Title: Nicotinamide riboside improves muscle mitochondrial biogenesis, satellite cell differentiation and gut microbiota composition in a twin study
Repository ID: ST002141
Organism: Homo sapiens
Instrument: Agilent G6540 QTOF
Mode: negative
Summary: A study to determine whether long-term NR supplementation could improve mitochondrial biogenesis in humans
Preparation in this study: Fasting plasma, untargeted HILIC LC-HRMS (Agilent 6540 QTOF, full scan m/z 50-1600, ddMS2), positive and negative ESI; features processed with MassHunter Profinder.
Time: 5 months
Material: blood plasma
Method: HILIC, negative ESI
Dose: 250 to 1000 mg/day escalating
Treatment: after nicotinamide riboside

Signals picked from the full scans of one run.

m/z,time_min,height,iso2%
546.991,10.94,7.6e2,-
342.984,10.95,1.1e3,-
542.992,10.95,9.7e2,-
396.996,10.95,9.4e2,-
274.993,10.95,8.7e2,-
362.994,10.95,7.9e2,-
859.007,10.95,7.7e2,-
298.994,10.95,7.5e2,-
547.001,10.96,1.0e3,-
765.002,10.96,7.5e2,-
598.996,10.97,1.0e3,-
590.996,10.97,1.0e3,-
632.998,10.97,1.0e3,-
384.992,10.97,1.0e3,-
544.994,10.97,9.4e2,-
538.991,10.97,9.1e2,-
887.004,10.97,8.6e2,-
761.010,10.97,8.0e2,-
614.996,10.98,1.1e3,-
529.000,10.98,1.0e3,-
531.003,10.98,1.0e3,-
430.994,10.98,9.7e2,-
596.997,10.98,9.5e2,-
256.988,10.98,8.7e2,-
717.003,10.98,8.6e2,-
793.007,10.98,8.6e2,-
624.998,10.98,8.4e2,-
532.994,10.98,7.9e2,-
638.997,10.98,7.6e2,-
610.997,10.98,7.5e2,-
769.013,10.98,7.5e2,-
507.000,10.99,9.9e2,-
456.997,10.99,9.3e2,-
634.991,10.99,9.0e2,-
250.994,10.99,8.6e2,-
278.990,10.99,8.3e2,-
759.001,10.99,8.2e2,-
839.003,10.99,8.1e2,-
871.008,10.99,7.9e2,-
741.001,10.99,7.5e2,-
809.006,10.99,7.5e2,-
451.002,11.00,1.1e3,-
537.004,11.00,1.1e3,-
783.003,11.00,1.1e3,-
560.998,11.00,9.8e2,-
412.995,11.00,9.3e2,-
236.982,11.00,9.3e2,-
641.006,11.00,8.7e2,-
330.990,11.00,8.6e2,-
568.997,11.00,8.5e2,-
373.001,11.01,1.2e3,-
508.992,11.01,1.1e3,-
481.001,11.01,1.0e3,-
573.002,11.01,9.5e2,-
813.002,11.01,8.0e2,-
606.994,11.01,7.6e2,-
450.993,11.02,1.1e3,-
334.992,11.02,1.0e3,-
306.995,11.02,9.5e2,-
446.994,11.02,9.2e2,-
727.004,11.02,8.1e2,-
302.989,11.02,8.0e2,-
542.997,11.03,1.1e3,-
448.993,11.03,1.1e3,-
636.998,11.03,1.0e3,-
516.996,11.03,9.9e2,-
518.999,11.03,9.8e2,-
558.997,11.03,9.4e2,-
584.998,11.03,8.7e2,-
757.007,11.03,8.2e2,-
515.001,11.04,9.9e2,-
488.995,11.04,9.4e2,-
306.998,11.04,8.9e2,-
305.001,11.04,8.4e2,-
819.006,11.04,8.3e2,-
911.008,11.04,8.2e2,-
872.996,11.04,7.5e2,-
280.985,11.05,1.1e3,-
380.996,11.05,1.0e3,-
670.998,11.05,9.7e2,-
378.992,11.05,9.1e2,-
607.002,11.05,8.6e2,-
460.997,11.05,8.6e2,-
767.010,11.05,8.3e2,-
553.001,11.05,7.5e2,-
438.992,11.06,1.1e3,-
426.990,11.06,1.1e3,-
688.998,11.06,1.0e3,-
354.996,11.06,9.7e2,-
751.003,11.06,9.5e2,-
497.001,11.06,9.4e2,-
620.993,11.06,9.4e2,-
661.010,11.06,9.4e2,-
493.000,11.06,9.3e2,-
869.003,11.06,7.9e2,-
743.003,11.06,7.8e2,-
779.000,11.06,7.7e2,-
857.003,11.06,7.7e2,-
486.997,11.07,1.1e3,-
679.003,11.07,9.9e2,-
476.997,11.07,9.3e2,-
567.003,11.07,9.2e2,-
322.994,11.07,9.0e2,-
767.002,11.07,8.4e2,-
352.994,11.07,8.2e2,-
646.998,11.08,1.1e3,-
584.993,11.08,1.0e3,-
226.995,11.08,9.9e2,-
659.001,11.08,9.5e2,-
663.001,11.08,9.1e2,-
723.004,11.08,9.1e2,-
781.006,11.08,8.3e2,-
777.009,11.08,8.2e2,-
913.006,11.08,8.1e2,-
603.004,11.09,1.1e3,-
468.995,11.09,1.1e3,-
769.003,11.09,9.6e2,-
626.998,11.09,9.5e2,-
623.003,11.09,9.5e2,-
675.000,11.09,8.7e2,-
342.992,11.10,1.1e3,-
246.999,11.10,9.8e2,-
644.992,11.10,8.8e2,-
787.005,11.10,8.8e2,-
915.007,11.10,8.2e2,-
815.006,11.10,7.7e2,-
859.013,11.10,7.5e2,-
292.990,11.11,1.1e3,-
710.997,11.11,1.1e3,-
398.994,11.11,1.0e3,-
348.998,11.11,9.7e2,-
749.004,11.11,9.4e2,-
755.003,11.11,8.7e2,-
799.008,11.11,8.5e2,-
813.008,11.11,8.1e2,-
526.999,11.12,1.1e3,-
364.985,11.12,1.0e3,-
827.007,11.12,8.3e2,-
863.000,11.12,7.9e2,-
462.994,11.13,1.1e3,-
506.991,11.13,1.1e3,-
733.006,11.13,1.0e3,-
634.993,11.13,9.9e2,-
577.001,11.13,9.9e2,-
456.994,11.14,1.2e3,-
599.002,11.14,1.1e3,-
643.001,11.14,9.9e2,-
957.012,11.14,8.0e2,-
801.003,11.14,8.0e2,-
286.994,11.14,7.8e2,-
873.013,11.14,7.8e2,-
814.997,11.14,7.5e2,-
460.993,11.15,1.1e3,-
346.995,11.15,1.0e3,-
719.001,11.15,1.0e3,-
744.997,11.15,9.9e2,-
697.002,11.15,9.7e2,-
492.993,11.15,9.2e2,-
711.006,11.15,9.1e2,-
805.006,11.15,9.1e2,-
293.175,11.15,8.3e2,-
825.003,11.15,8.2e2,-
833.007,11.15,8.2e2,-
500.997,11.16,1.1e3,-
602.998,11.16,1.0e3,-
360.993,11.16,9.5e2,-
777.001,11.16,9.1e2,-
482.996,11.17,1.1e3,-
414.997,11.17,1.0e3,-
580.994,11.17,9.8e2,-
929.004,11.17,8.4e2,-
434.998,11.18,1.2e3,-
436.993,11.18,1.1e3,-
546.997,11.18,1.1e3,-
621.002,11.18,1.1e3,-
715.001,11.18,1.0e3,-
656.998,11.18,1.0e3,-
518.994,11.18,1.0e3,-
665.000,11.18,9.5e2,-
795.003,11.18,9.2e2,-
865.009,11.18,8.6e2,-
949.003,11.18,8.2e2,-
961.003,11.18,7.7e2,-
549.001,11.19,1.1e3,-
650.998,11.19,1.1e3,-
669.002,11.19,1.1e3,-
296.999,11.19,1.0e3,-
384.997,11.19,8.1e2,-
921.005,11.19,7.5e2,-
298.994,11.20,1.1e3,-
783.004,11.20,1.0e3,-
274.994,11.20,9.8e2,-
821.016,11.20,8.9e2,-
789.007,11.20,8.9e2,-
743.004,11.20,8.6e2,-
507.001,11.20,8.4e2,-
931.005,11.20,7.7e2,-
747.005,11.21,9.9e2,-
694.997,11.21,9.8e2,-
699.001,11.21,9.7e2,-
